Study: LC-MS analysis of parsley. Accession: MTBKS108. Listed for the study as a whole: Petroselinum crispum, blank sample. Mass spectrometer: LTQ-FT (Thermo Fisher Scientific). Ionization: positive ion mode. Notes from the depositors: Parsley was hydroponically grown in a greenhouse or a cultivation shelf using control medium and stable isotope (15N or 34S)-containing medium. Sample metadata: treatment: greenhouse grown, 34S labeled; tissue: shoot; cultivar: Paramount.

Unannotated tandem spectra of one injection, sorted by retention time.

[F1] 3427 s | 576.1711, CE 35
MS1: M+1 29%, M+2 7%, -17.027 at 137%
m/z = 165.027,255.166,256.093,358.850,359.891,395.049,396.132,542.130,559.086,559.812
int = 3,2,3,2,4,61,100,2,17,7

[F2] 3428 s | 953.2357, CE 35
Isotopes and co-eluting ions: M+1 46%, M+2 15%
m/z = 789.114,790.492,908.289
int = 54,100,95

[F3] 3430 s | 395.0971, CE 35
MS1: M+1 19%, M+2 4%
m/z = 118.978,126.953,146.945,147.986,164.974,166.090,231.001,232.008,291.075,292.153,377.070,378.196
int = 4,3,100,50,4,2,4,5,8,10,5,15

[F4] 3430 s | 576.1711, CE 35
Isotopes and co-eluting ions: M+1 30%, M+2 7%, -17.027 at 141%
m/z = 166.049,256.139,360.290,394.455,395.222,396.125,443.691,557.390,559.065,559.865
int = 2,5,4,11,79,100,4,4,25,11

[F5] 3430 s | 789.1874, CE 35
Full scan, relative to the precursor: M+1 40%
m/z = 231.103,232.140,235.239,254.967,274.022,321.043,358.889,378.165,395.171,396.209,461.242,541.914,581.707,607.382,626.263,650.095,685.732,686.466,728.240,746.200,754.023,772.142
int = 10,10,5,21,14,7,7,5,100,76,10,23,6,12,15,8,6,6,22,12,68,37

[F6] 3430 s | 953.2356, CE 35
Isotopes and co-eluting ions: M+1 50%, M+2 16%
m/z = 603.415,781.080
int = 100,22

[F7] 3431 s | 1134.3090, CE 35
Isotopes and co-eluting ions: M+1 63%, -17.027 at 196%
m/z = 349.217
int = 100

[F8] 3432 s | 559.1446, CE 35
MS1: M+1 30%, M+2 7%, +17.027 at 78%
m/z = 201.232,365.136,436.576,540.354
int = 100,65,58,72

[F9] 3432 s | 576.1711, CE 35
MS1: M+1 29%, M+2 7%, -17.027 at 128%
m/z = 255.045,359.053,395.015,557.511,558.461
int = 3,4,100,3,7

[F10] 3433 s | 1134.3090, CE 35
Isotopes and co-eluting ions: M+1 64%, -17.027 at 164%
m/z = 635.532,810.375,1118.399
int = 82,99,100

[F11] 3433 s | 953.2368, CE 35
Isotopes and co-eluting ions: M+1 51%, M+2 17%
m/z = 740.028
int = 100

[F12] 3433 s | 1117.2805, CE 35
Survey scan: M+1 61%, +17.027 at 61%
m/z = 617.354,757.544
int = 100,55

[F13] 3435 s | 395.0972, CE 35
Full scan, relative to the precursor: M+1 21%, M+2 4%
m/z = 118.924,127.007,146.912,164.982,230.961,291.041,377.185
int = 5,3,100,5,9,12,12

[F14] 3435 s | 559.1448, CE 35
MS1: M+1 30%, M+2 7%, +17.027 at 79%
m/z = 259.215,394.858,438.121,459.287,521.149,523.310,528.344,540.415,541.402
int = 30,24,45,45,23,36,23,100,43

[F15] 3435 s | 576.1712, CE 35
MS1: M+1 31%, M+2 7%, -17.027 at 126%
m/z = 255.138,359.012,395.009,557.791,558.511
int = 3,3,100,3,8

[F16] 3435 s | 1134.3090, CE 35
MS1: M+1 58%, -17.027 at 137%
m/z = 615.243,810.616,1001.507,1027.356,1099.770
int = 77,100,51,60,25

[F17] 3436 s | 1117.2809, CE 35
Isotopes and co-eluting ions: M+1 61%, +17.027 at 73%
m/z = 618.970,687.375
int = 30,100

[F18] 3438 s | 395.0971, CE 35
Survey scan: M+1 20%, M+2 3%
m/z = 119.009,127.038,146.930,164.969,231.051,291.181,377.041
int = 4,3,100,5,8,14,12

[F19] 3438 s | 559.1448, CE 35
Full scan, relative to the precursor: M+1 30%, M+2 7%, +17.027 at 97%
m/z = 272.089,283.192,293.133,329.232,359.268,394.862,426.277,454.981,487.297,502.379,504.310,540.503,541.395,543.020
int = 14,14,10,10,22,43,30,9,13,21,47,52,100,22

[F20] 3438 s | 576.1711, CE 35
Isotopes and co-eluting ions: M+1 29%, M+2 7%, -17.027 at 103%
m/z = 255.059,359.014,394.377,395.063,557.513,558.452
int = 3,4,15,100,3,9

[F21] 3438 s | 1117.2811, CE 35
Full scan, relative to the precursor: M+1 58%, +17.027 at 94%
m/z = 618.489,619.292,956.653,1059.918
int = 64,100,17,28

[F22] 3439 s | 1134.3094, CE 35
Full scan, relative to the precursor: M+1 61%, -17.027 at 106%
m/z = 629.335,810.410,937.678,973.965
int = 67,100,61,99

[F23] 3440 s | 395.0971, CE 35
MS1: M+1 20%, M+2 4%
m/z = 119.015,126.944,146.939,165.086,231.066,291.195,377.134
int = 4,3,100,6,7,11,11

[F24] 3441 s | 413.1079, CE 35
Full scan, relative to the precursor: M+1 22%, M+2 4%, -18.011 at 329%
m/z = 147.055,395.039
int = 4,100

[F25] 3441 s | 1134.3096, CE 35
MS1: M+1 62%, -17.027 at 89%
m/z = 395.193,441.466,495.590,591.556,618.287,863.901,983.123,1045.643,1104.584,1117.422
int = 41,18,33,42,19,30,100,21,27,24

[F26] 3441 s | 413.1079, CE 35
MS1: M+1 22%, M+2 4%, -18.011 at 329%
m/z = 133.139,152.193,170.847,199.170,301.188,302.105,308.281,314.281,338.343,339.826,367.112,368.267,369.324,383.372,385.254,386.444,395.327,396.108,405.073
int = 10,9,6,9,17,6,9,27,14,12,5,29,9,6,7,10,100,38,22

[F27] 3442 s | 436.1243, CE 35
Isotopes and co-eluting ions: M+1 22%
m/z = 146.957,183.010,227.120,228.103,245.053,254.148,255.049,268.156,272.160,280.089,290.192,296.044,314.083,332.194,335.165,350.170,353.099,359.024,374.096,376.068,400.020,418.170
int = 100,2,14,3,4,4,8,4,32,6,80,7,7,7,21,8,16,5,11,4,27,91

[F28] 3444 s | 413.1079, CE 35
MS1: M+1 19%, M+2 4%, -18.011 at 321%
m/z = 128.022,135.062,188.963,201.094,220.008,269.022,311.370,325.085,330.100,339.143,340.413,345.091,353.294,354.240,356.758,367.328,368.128,374.309,394.431,395.228,397.383,399.300
int = 23,29,23,12,10,17,23,21,13,41,12,12,10,8,16,8,12,14,84,100,13,30

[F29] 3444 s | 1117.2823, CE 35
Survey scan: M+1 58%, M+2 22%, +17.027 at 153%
m/z = 421.247,438.289,447.316,448.207,449.123,555.480,571.217,599.216,607.987,617.148,779.197,954.774
int = 10,8,4,8,23,22,11,36,11,100,11,31

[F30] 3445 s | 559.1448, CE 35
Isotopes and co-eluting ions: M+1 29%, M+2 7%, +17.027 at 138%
m/z = 230.831,235.091,254.090,327.266,340.102,347.084,350.906,377.945,396.205,422.319,456.208,464.466,470.329,479.958,482.319,499.283,514.946,522.247,532.448,541.432,542.351,550.722
int = 31,33,28,26,30,24,36,55,100,58,38,25,73,29,42,66,45,36,24,61,53,24

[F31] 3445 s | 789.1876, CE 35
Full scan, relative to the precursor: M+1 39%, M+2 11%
m/z = 231.070,255.092,273.090,296.987,298.801,321.332,335.130,338.982,359.167,377.038,395.094,425.039,478.919,502.885,541.047,607.189,625.100,685.308,727.034,753.133,770.410,771.037
int = 22,9,8,3,3,3,4,7,6,14,100,25,5,4,18,33,18,26,31,64,6,23

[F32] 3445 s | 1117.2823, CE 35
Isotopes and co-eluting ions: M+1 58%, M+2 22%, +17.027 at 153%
m/z = 448.983,467.400,512.455,555.212,586.595,588.027,599.317,617.318,618.205,809.220,822.574,1029.966,1074.430
int = 19,8,20,15,14,10,52,100,26,13,36,9,12

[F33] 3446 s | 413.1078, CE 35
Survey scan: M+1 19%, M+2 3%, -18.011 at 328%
m/z = 126.013,163.092,168.918,177.075,191.218,211.145,255.303,283.177,284.958,311.302,318.011,323.217,327.187,328.240,349.164,353.258,357.442,371.360,377.335,385.457,394.400,395.302
int = 11,7,24,8,14,8,8,7,21,12,10,13,6,11,6,44,27,71,8,19,83,100

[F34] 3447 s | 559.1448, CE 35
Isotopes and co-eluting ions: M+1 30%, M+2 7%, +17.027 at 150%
m/z = 201.159,235.805,255.154,272.324,275.180,279.186,294.278,395.146,431.038,443.130,455.743,456.393,470.295,471.343,479.118,519.238,524.198,530.002,541.499,542.303,546.169,551.232
int = 13,10,11,10,8,8,12,17,22,14,9,28,24,10,12,15,10,10,100,81,10,51

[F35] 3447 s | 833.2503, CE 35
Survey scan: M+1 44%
m/z = 271.044,433.135,475.196,519.086,585.198
int = 64,8,2,100,6

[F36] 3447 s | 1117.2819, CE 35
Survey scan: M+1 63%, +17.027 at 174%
m/z = 366.957,412.318,599.180,603.346,617.285,695.912,703.212,779.040,792.545,940.938,993.786,997.199,1013.721,1044.112,1065.650,1066.274,1098.986,1099.605
int = 10,12,16,13,100,21,25,12,15,18,14,10,16,21,30,11,29,11

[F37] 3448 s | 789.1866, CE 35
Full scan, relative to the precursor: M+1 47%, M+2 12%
m/z = 231.132,255.109,273.177,287.080,321.029,339.131,359.124,377.108,395.124,424.962,443.108,541.119,606.689,607.375,625.272,685.193,703.156,727.146,745.317,753.156,770.229,771.233
int = 12,7,7,6,6,8,7,21,100,25,5,24,4,13,17,17,6,38,8,45,11,36

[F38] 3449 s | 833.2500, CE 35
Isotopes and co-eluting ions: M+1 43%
m/z = 271.035,433.129,475.199,519.122,585.206
int = 65,8,2,100,5

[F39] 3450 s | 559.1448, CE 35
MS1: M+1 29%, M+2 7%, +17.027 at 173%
m/z = 184.009,281.094,310.176,313.065,342.288,363.450,390.768,395.095,396.257,422.229,456.775,472.232,479.135,485.067,494.444,498.392,517.397,523.678,541.766,542.375,543.349,550.847
int = 10,11,15,12,11,13,12,11,23,13,13,18,49,11,15,17,21,67,100,26,19,33

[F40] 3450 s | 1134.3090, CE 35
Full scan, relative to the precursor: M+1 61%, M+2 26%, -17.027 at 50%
m/z = 493.270,632.122,634.183,692.802,809.215,826.440,870.476,872.259,964.570,979.456,1097.269
int = 28,27,45,24,100,49,60,48,29,65,97

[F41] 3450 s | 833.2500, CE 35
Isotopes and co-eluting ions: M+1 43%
m/z = 271.123,272.193,313.142,314.188,433.049,434.157,475.097,476.271,502.206,519.269,520.173,568.125,585.361,586.282,748.214,816.044
int = 81,43,3,2,7,8,2,3,2,97,100,2,3,10,3,5

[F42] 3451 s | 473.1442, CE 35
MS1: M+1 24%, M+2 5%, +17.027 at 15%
m/z = 249.206,255.323,267.094,271.819,308.865,321.031,323.228,348.287,351.036,352.174,379.254,385.118,391.855,401.472,415.409,428.288,437.262,443.193,446.295,454.419,455.282,456.313
int = 10,31,9,13,10,18,9,17,10,15,6,10,9,22,15,24,28,16,8,11,100,7

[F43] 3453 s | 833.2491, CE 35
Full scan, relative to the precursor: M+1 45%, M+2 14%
m/z = 271.035,433.075,475.174,519.120,585.297
int = 66,9,2,100,5

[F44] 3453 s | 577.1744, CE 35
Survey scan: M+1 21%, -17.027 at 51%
m/z = 191.241,301.039,338.910,360.084,371.072,395.202,396.097,407.163,419.462,422.778,428.178,434.248,491.412,495.580,529.222,531.497,534.336,540.580,549.620,559.139,559.814,567.508
int = 7,10,5,8,11,50,100,5,10,10,7,7,6,7,8,6,9,11,6,44,15,10

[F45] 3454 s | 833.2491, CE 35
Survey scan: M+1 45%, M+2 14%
m/z = 271.086,272.014,433.088,434.032,519.153,520.132,568.294,585.228,586.214,816.122
int = 64,39,7,7,72,100,2,3,9,4

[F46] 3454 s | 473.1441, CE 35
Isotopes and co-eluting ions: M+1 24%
m/z = 177.059,196.812,267.034,297.118,302.062,308.980,364.163,373.690,401.441,417.388,418.423,423.299,427.360,429.334,430.142,431.708,438.287,441.124,454.474,455.525,456.406,459.172
int = 12,14,18,25,52,31,14,22,23,24,12,24,67,48,31,14,11,12,78,100,18,11

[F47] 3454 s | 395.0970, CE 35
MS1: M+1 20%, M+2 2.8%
m/z = 118.944,120.038,126.983,146.974,147.946,164.936,166.055,232.111,275.194,291.070,292.039,377.170,378.189
int = 7,3,4,100,75,3,3,2,3,6,17,6,20

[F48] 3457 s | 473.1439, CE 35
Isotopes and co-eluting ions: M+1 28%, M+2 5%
m/z = 236.163,298.077,309.201,312.956,329.013,367.418,390.004,399.128,405.665,411.242,413.690,414.343,415.088,428.317,429.278,441.082,444.380,445.165,452.012,455.297,456.224,458.290
int = 10,11,16,11,10,10,13,29,20,35,21,24,16,12,21,16,30,76,52,100,23,10

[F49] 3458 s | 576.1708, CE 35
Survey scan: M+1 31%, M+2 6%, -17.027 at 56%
m/z = 164.967,178.981,219.151,339.228,346.032,377.087,385.299,395.018,395.994,406.049,407.044,419.993,465.150,475.227,496.037,539.236,541.763,555.251,557.936,559.215,560.485,567.896
int = 8,4,6,5,5,10,6,79,100,5,4,4,6,5,8,6,9,4,11,24,8,5

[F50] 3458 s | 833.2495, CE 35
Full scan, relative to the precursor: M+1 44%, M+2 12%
m/z = 271.135,272.076,433.023,434.032,476.081,501.950,519.145,520.073,568.241,585.198,586.203,816.173
int = 72,42,7,7,3,2,70,100,2,3,8,3

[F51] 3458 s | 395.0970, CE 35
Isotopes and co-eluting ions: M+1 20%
m/z = 118.979,119.991,127.062,146.964,148.056,165.048,231.090,232.145,275.318,291.059,292.090,377.195,378.251
int = 5,3,4,100,63,3,2,3,5,6,13,6,19

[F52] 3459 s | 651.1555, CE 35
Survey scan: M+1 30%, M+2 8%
m/z = 271.137,403.135,433.070,475.165,519.142,565.047
int = 100,3,7,3,64,6

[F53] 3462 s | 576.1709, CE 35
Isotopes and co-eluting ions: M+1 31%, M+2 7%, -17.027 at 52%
m/z = 255.102,359.017,395.008,464.995,557.430,558.431
int = 4,3,100,3,4,10

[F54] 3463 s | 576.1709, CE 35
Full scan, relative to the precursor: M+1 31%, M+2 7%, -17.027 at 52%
m/z = 184.174,255.306,256.215,301.014,310.325,359.272,395.104,396.138,421.341,429.042,435.140,443.366,465.036,466.039,473.190,487.053,530.684,542.067,555.452,558.836,559.552,560.224
int = 3,5,4,5,4,4,52,100,3,3,6,3,13,5,6,3,4,7,4,19,22,5

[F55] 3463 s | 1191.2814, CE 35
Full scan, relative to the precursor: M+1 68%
m/z = 426.325,471.277,519.162,579.362,580.328,597.113,743.242,761.131,779.200,808.969,827.369,845.344,890.236,941.195,943.071,955.036,972.896,991.622,1009.077,1027.185,1155.194,1172.988
int = 4,4,100,6,3,15,6,17,42,4,4,11,6,6,10,5,5,7,16,98,7,13

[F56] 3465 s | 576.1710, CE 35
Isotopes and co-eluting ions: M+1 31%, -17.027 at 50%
m/z = 255.174,359.083,395.009,465.102,541.198,557.171,557.963,558.598
int = 2,2,100,2,3,2,4,11

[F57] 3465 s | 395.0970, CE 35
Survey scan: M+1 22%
m/z = 118.980,127.021,146.977,164.965,231.082,291.046,377.038
int = 4,2,100,3,4,12,14

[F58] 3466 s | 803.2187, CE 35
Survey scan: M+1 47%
m/z = 286.281,287.202,293.189,301.115,302.118,303.098,304.668,305.281,307.082,325.185,337.271,339.086,354.994,450.986,469.112,486.988,499.218,517.130,773.022,778.571,784.400,785.297
int = 6,34,2,50,30,7,3,8,3,10,38,2,37,3,10,15,3,100,15,2,2,2

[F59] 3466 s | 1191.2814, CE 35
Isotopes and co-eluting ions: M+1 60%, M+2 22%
m/z = 501.215,519.096,525.369,597.379,707.169,743.111,779.134,785.488,797.124,809.353,845.163,863.417,880.288,881.467,943.206,989.411,991.146,1009.082,1027.030,1027.768,1105.770,1173.214
int = 11,100,4,15,9,7,43,6,7,7,16,6,9,5,29,9,11,19,63,7,7,13

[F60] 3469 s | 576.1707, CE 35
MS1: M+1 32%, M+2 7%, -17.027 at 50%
m/z = 255.158,359.175,394.988,447.227,465.207,557.304,558.319,558.947
int = 4,5,100,3,3,4,10,4

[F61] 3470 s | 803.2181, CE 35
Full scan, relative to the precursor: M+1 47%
m/z = 243.076,277.140,286.161,287.091,301.068,302.170,303.105,305.150,307.136,325.265,337.132,355.003,403.353,423.112,468.930,487.062,499.098,517.083,772.545,773.284,784.155,785.237
int = 2,2,4,37,18,17,6,12,4,9,38,33,2,3,5,14,3,100,2,7,7,6

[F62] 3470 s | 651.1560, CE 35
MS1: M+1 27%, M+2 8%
m/z = 271.095,433.039,475.136,519.180,565.133
int = 100,4,4,64,5

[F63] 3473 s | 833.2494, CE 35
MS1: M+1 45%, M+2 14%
m/z = 271.084,313.229,433.035,475.218,519.095,520.019,585.207,815.041
int = 77,2,7,3,100,2,10,3
